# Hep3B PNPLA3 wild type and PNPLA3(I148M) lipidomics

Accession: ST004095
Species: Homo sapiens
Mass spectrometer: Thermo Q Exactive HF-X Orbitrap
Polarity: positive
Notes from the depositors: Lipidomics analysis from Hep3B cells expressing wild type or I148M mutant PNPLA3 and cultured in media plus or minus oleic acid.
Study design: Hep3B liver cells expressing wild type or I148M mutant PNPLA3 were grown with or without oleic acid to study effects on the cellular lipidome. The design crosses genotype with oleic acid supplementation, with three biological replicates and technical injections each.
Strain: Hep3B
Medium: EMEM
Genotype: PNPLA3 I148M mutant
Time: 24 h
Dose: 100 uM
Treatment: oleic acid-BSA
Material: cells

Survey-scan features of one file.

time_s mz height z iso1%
52 217.1046 1.3e7 1 9
57 273.1670 8.6e6 1 12
58 299.1098 9.4e6 1 14
67 459.2484 1.7e7 1 27
68 460.2687 5.5e7 1 30
68 432.2376 2.8e7 1 27
69 415.2110 6.0e7 1 26
69 437.1929 9.6e6 1 26
69 453.1669 7.6e6 1 26
73 337.1042 8.8e6 1 20
78 244.2058 1.7e7 1 18
89 365.1356 9.3e6 1 23
121 282.2789 8.2e6 1 19
122 300.2894 7.8e6 1 20
155 496.3393 4.1e7 1 27
162 464.3578 1.2e7 1 29
163 529.3988 1.4e8 1 28
164 528.3928 9.2e6 - -
165 522.3553 2.2e7 1 29
166 487.3520 1.5e7 1 26
239 524.3709 7.7e7 1 29
243 482.3239 1.1e7 1 26
340 436.3415 9.1e6 1 28
347 391.2838 1.2e8 1 27
347 413.2658 6.8e7 1 26
347 803.5425 4.6e7 1 54
347 429.2398 2.8e7 1 27
347 454.2923 1.8e7 1 33
347 798.5872 1.1e7 1 51
372 701.6189 2.1e7 1 50
376 681.6503 1.0e7 1 48
390 723.6008 7.7e6 1 47
428 681.6503 1.0e7 1 47
428 701.6189 2.8e7 1 48
450 884.5435 8.5e6 1 57
532 778.5376 9.5e6 - -
537 838.5585 5.0e7 1 51
537 339.2890 2.2e7 1 25
537 385.2732 2.0e7 1 25
537 821.5318 1.3e7 1 51
537 675.5430 9.2e7 1 43
552 678.5064 1.8e7 1 43
553 701.5590 1.5e8 1 44
553 723.5408 9.6e6 1 45
565 804.5534 2.6e7 1 52
571 704.5221 7.6e7 1 43
571 754.5377 1.5e7 1 46
584 834.5273 8.6e6 1 55
586 876.5590 1.5e7 1 50
586 599.5029 1.4e7 1 41
588 752.5195 1.5e7 1 46
588 711.5405 9.5e6 1 35
588 738.5055 8.7e6 1 50
589 689.5587 1.3e8 1 43
593 730.5377 2.1e8 1 45
593 902.5747 1.3e8 1 52
593 625.5186 1.0e8 1 45
593 885.5481 4.3e7 1 52
593 907.5300 8.0e6 1 51
603 692.5221 1.4e7 1 42
605 756.5532 7.9e7 1 48
605 810.5274 1.6e7 1 53
610 780.5532 1.9e8 1 48
610 802.5349 1.5e7 1 52
610 1024.6771 3.3e7 1 58
616 806.5687 2.0e8 1 51
616 828.5505 1.5e7 1 56
617 738.5063 3.8e7 1 46
619 768.5533 1.6e7 1 50
622 764.5218 1.3e8 1 48
622 718.5375 6.0e7 1 44
625 667.6129 1.0e7 1 55
626 685.6236 5.2e7 1 50
626 902.5743 1.2e7 1 50
626 625.5185 1.0e7 1 46
629 904.5895 1.6e7 1 51
629 665.6550 1.1e7 1 54
630 744.5531 6.1e7 1 44
630 794.5709 2.1e7 1 49
630 627.5340 1.3e7 1 43
632 775.5475 3.2e7 1 46
633 339.2890 1.1e8 1 23
633 792.5742 8.1e7 1 49
635 890.5746 8.2e6 1 51
637 1406.1415 2.2e7 1 89
638 703.5742 1.5e9 1 44
640 703.6463 1.3e7 1 45
641 570.5468 4.4e7 1 39
641 759.5871 3.0e7 1 49
641 742.5619 8.0e6 1 45
643 725.5561 7.0e7 1 41
643 770.5690 1.7e7 1 51
643 685.6239 3.0e7 1 49
646 806.5689 3.2e8 1 51
646 828.5506 1.3e7 1 50
650 738.6464 2.4e8 1 47
650 369.3513 1.9e7 1 31
650 737.6401 1.1e7 - -
650 760.6282 1.0e7 1 44
651 706.5378 5.5e8 1 43
651 728.5198 3.4e7 1 42
652 832.5845 3.0e8 1 54
653 854.5666 1.2e7 1 57
655 764.5220 2.5e8 1 46
655 729.5901 9.6e7 1 45
655 700.5726 1.4e7 1 50
655 623.5030 1.0e7 1 43
660 790.5375 6.2e8 1 51
660 1580.0678 1.9e7 1 104
660 812.5175 9.2e6 1 43
661 649.5184 2.2e7 1 41
662 1522.0835 2.1e7 1 97
662 928.5901 1.0e7 1 47
665 754.5354 1.9e7 1 48
666 735.5626 3.1e7 - -
666 804.5500 9.5e6 1 44
667 1464.0996 2.0e7 1 90
667 732.4761 9.8e6 - -
667 782.5688 6.7e8 1 50
668 732.5533 1.4e9 1 45
668 1514.1145 2.0e7 1 92
670 690.5068 2.0e7 1 39
672 1490.1152 2.0e7 1 91
672 1540.1310 1.7e7 1 95
674 808.5846 7.0e8 1 51
674 836.5432 4.9e7 1 50
675 603.5343 7.9e7 1 39
675 880.5904 6.8e7 1 50
675 863.5636 2.6e7 1 47
675 1516.1287 1.5e7 - -
675 1566.1466 1.4e7 1 89
675 780.5503 1.1e7 - -
675 758.4882 8.7e6 1 45
677 758.5691 1.2e9 1 47
678 740.5221 2.6e8 1 44
678 705.5901 7.9e7 1 43
678 599.5031 1.5e7 1 42
678 1517.1347 1.4e7 1 51
678 1498.0846 1.4e7 1 88
679 758.6499 8.9e6 - -
681 762.5278 4.2e7 1 45
682 834.6000 2.1e7 1 61
683 904.5904 2.4e8 1 52
683 1791.1483 8.9e6 1 86
684 627.5343 2.1e8 1 46
684 887.5638 8.2e7 1 53
684 1653.0950 2.8e7 1 90
684 1524.1001 1.6e7 1 97
685 1532.0686 1.9e7 1 98
686 766.5375 6.8e8 1 47
686 625.5187 3.2e7 1 44
688 577.5188 2.8e7 1 44
690 788.5435 9.6e7 1 45
690 1542.1494 8.6e6 1 86
691 716.5222 6.9e7 1 43
691 792.5514 5.9e7 1 52
692 784.5846 7.4e8 1 49
693 680.4797 8.7e6 1 48
694 717.5896 4.1e7 1 45
694 663.4532 2.0e7 1 43
694 806.5666 2.0e7 1 51
696 603.5342 4.5e7 1 46
697 792.5774 2.8e7 1 45
698 812.5429 7.4e7 1 51
698 775.5476 8.0e6 1 55
699 742.5377 2.5e8 1 45
699 601.5185 1.6e7 1 40
699 820.5844 7.8e6 1 55
701 748.5271 2.5e7 1 48
702 796.5843 1.1e7 1 53
703 720.5534 1.0e8 1 45
703 838.5583 1.9e7 1 52
705 774.5428 1.1e7 - -
706 778.5377 1.4e7 1 49
708 753.6129 8.4e8 1 44
708 752.6068 5.3e7 - -
708 754.5361 8.9e6 1 38
710 775.5944 2.4e7 1 41
711 746.5693 3.0e8 1 47
714 749.5789 7.7e6 1 17
715 711.5659 2.2e7 1 43
719 810.5999 1.6e8 1 50
719 704.5221 1.4e7 1 42
719 766.5742 1.2e7 1 54
720 766.5382 8.9e7 1 48
720 629.5499 2.0e7 1 49
720 889.5796 8.2e6 1 47
721 772.5846 2.1e8 1 51
721 906.6060 2.4e7 1 46
724 792.5530 2.7e7 1 52
724 768.5526 1.3e8 1 45
725 730.5377 4.4e7 1 45
725 796.5843 3.6e7 1 51
726 724.5272 2.5e7 1 48
727 792.5899 9.6e6 - -
729 716.5578 8.5e6 1 44
730 754.5377 8.0e7 1 48
730 520.5085 5.5e7 1 39
730 538.5190 4.4e7 1 43
730 560.5009 2.3e7 1 39
730 780.5523 1.5e7 1 48
730 1098.0130 8.4e6 1 78
731 750.5431 1.9e7 1 50
734 776.5432 1.1e7 1 51
735 814.5587 3.0e7 1 49
735 701.6187 1.5e7 1 48
736 685.6239 8.1e6 1 50
741 798.6000 1.8e7 1 50
744 768.5899 9.0e6 1 44
745 794.6056 1.5e7 1 49
747 731.6061 1.8e8 1 46
747 860.6160 2.9e7 1 54
748 834.6002 8.4e7 1 53
748 836.6150 6.2e7 1 51
748 756.5515 2.2e7 1 40
749 795.5711 9.0e6 - -
750 734.5691 8.9e8 1 45
750 782.5664 2.4e7 1 47
750 1468.1305 8.1e6 1 95
751 1494.1463 3.1e7 1 101
753 862.6304 1.5e7 1 51
753 1520.1626 1.3e8 1 96
753 794.5659 2.0e7 - -
754 760.5848 3.7e9 1 47
754 818.5690 2.1e7 1 57
754 754.4848 1.1e7 - -
754 766.7590 1.1e7 - -
756 761.6696 1.0e7 1 26
757 1552.1307 1.5e7 1 87
758 792.5531 9.6e7 1 52
759 1546.1779 8.4e7 1 106
761 780.1862 1.1e7 - -
761 793.0942 1.0e7 - -
763 1572.1938 8.1e7 1 95
764 786.6003 2.8e9 1 50
764 808.5822 1.8e7 1 52
766 786.6671 1.3e7 1 55
766 757.6219 7.9e6 1 52
767 718.5377 2.4e8 1 42
767 1504.1311 2.6e7 1 93
767 577.5187 2.0e7 1 38
767 820.5848 1.0e7 1 64
770 1462.0835 1.4e7 1 85
771 836.6158 3.4e7 1 54
771 984.8775 1.8e7 1 34
772 1530.1465 5.0e7 1 87
774 744.5534 1.4e9 1 46
774 1488.0995 1.1e8 1 86
774 603.5341 9.8e7 1 43
774 766.5355 1.3e7 1 48
776 810.6001 1.4e8 1 54
778 795.5717 3.3e7 - -
778 1512.0997 3.2e7 1 98
778 983.8743 2.6e7 - -
779 816.5753 1.3e7 1 53
780 1554.1473 1.7e7 1 98
782 768.5536 1.0e9 1 48
782 1536.1003 5.5e7 1 92
782 627.5345 4.6e7 1 47
782 1528.1323 8.4e6 1 92
783 1558.1013 1.3e7 1 97
784 790.5599 1.0e8 1 49
786 794.5682 6.3e7 - -
789 605.5502 1.9e7 1 38
790 812.6153 9.3e7 1 49
790 684.5560 2.6e7 1 48
794 808.5824 2.9e7 1 47
800 782.5674 1.5e7 1 54
800 758.2216 1.0e7 1 77
805 776.5587 1.7e7 1 47
811 589.4800 1.2e7 1 36
814 748.5849 4.5e7 1 45
818 660.5559 3.4e7 1 45
818 758.5692 2.9e7 1 44
818 796.5830 2.7e7 1 52
818 838.6314 2.6e7 - -
818 665.5112 2.1e7 1 48
818 718.5740 1.3e7 - -
818 800.6159 6.2e7 1 50
818 794.5688 2.0e7 1 46
818 681.4847 8.8e6 1 41
819 732.5534 6.8e7 1 44
820 770.5694 1.4e8 1 51
820 702.5427 8.6e6 1 44
821 774.6005 2.2e8 1 48
821 744.5900 1.5e7 1 45
821 629.5501 7.9e6 1 44
824 839.6350 1.3e7 - -
824 686.5720 1.1e7 1 57
824 691.5268 7.6e6 1 49
825 339.2891 8.9e6 1 26
826 615.4957 2.8e7 1 44
826 610.5403 2.6e7 1 42
827 1208.0024 1.1e7 1 80
827 631.4696 9.8e6 1 40
828 822.5989 1.4e7 1 51
829 752.5587 2.8e7 1 48
829 864.6472 1.3e7 1 55
829 794.6053 7.8e6 1 51
833 782.5684 1.6e7 1 51
835 548.5398 9.9e6 1 39
835 566.5504 8.5e6 1 41
838 641.5111 2.4e7 1 45
838 685.6238 9.0e6 1 51
838 657.4851 8.9e6 1 39
839 636.5558 2.2e7 1 46
840 746.6052 2.6e7 1 48
840 720.5895 7.7e6 1 43
848 796.5845 4.6e7 1 50
851 770.5692 5.2e7 1 47
855 785.6527 3.6e7 1 50
858 810.5978 3.4e7 - -
858 759.6371 5.8e7 1 47
859 822.5994 2.4e7 1 55
860 836.6133 2.0e7 1 53
862 762.6001 1.2e8 1 47
863 814.6313 5.4e8 1 52
864 772.5847 2.6e8 1 46
864 631.5653 1.4e7 1 50
864 811.6681 7.6e7 1 54
865 1560.1934 1.1e7 1 100
866 1518.1460 1.0e7 1 101
869 746.5689 5.5e8 1 47
869 1492.1305 2.2e7 1 88
869 1534.1779 1.2e7 1 99
870 788.6158 6.6e8 1 49
870 605.5498 3.9e7 1 44
870 768.5510 1.3e7 1 52
872 791.6248 1.8e7 1 16
872 822.5996 1.8e7 1 58
872 844.6056 1.2e7 1 49
874 832.2401 1.6e7 1 72
876 811.6016 1.7e7 - -
882 796.5844 2.1e7 1 51
883 785.6529 3.6e7 1 48
888 840.6466 8.2e6 1 48
897 1134.7873 3.4e7 1 69
897 1151.8138 7.7e6 1 65
901 714.6030 2.3e7 1 54
902 719.5584 1.5e7 1 50
907 799.6685 2.8e7 1 52
908 633.4853 1.0e7 1 45
909 617.5113 3.5e7 1 41
909 1212.0338 1.5e7 1 75
910 612.5559 8.1e7 1 41
910 1108.7714 3.2e7 1 66
910 577.5188 3.1e7 1 41
910 313.2735 3.0e7 1 19
910 1207.0781 7.8e6 1 83
910 1238.0494 1.5e7 1 85
911 1233.0941 1.2e7 1 81
913 638.5715 3.3e8 1 44
913 339.2891 1.8e8 1 23
913 603.5344 8.8e7 1 43
913 643.5267 6.6e7 1 42
914 1259.1095 2.7e7 1 91
914 1264.0648 2.5e7 1 88
914 659.5006 2.0e7 1 45
914 621.5449 1.3e7 1 44
916 662.5715 5.6e7 1 48
917 341.3049 9.4e6 1 25
918 667.5271 2.0e7 1 49
918 824.6157 1.0e7 1 56
920 773.6537 8.8e6 1 51
929 780.5899 9.2e6 1 53
934 906.2591 1.3e7 1 87
938 799.6687 1.1e7 1 56
940 668.5943 1.8e7 1 48
940 628.6023 1.8e7 1 50
941 646.6129 2.3e7 1 46
942 810.6814 1.1e7 1 52
945 813.6840 5.1e8 1 52
945 835.6657 4.8e7 1 54
949 774.6005 3.1e7 1 47
950 800.6161 6.9e7 1 52
957 816.6475 2.9e7 1 53
957 716.6183 8.9e6 1 48
960 842.6629 3.4e7 1 52
960 839.6998 8.5e6 1 60
962 787.6686 1.4e8 1 51
962 809.6507 1.3e7 1 47
970 824.6155 9.3e6 1 56
988 1136.8030 4.7e7 1 69
988 1153.8297 9.7e6 1 70
989 666.6030 6.5e7 1 49
989 671.5583 3.1e7 1 45
989 367.3205 1.5e7 1 25
989 631.5658 1.4e7 1 48
989 827.7001 1.2e7 1 52
989 687.5323 1.1e7 1 42
989 1320.1277 1.0e7 1 95
990 339.2892 1.4e7 1 23
993 640.5875 1.6e7 1 42
993 645.5429 1.3e7 1 46
1002 648.6290 7.6e7 1 48
1002 630.6185 6.1e7 1 46
1002 670.6109 3.9e7 1 46
1002 632.6333 2.8e7 1 44
1002 692.6663 1.0e7 1 44
1004 801.6845 3.7e7 1 51
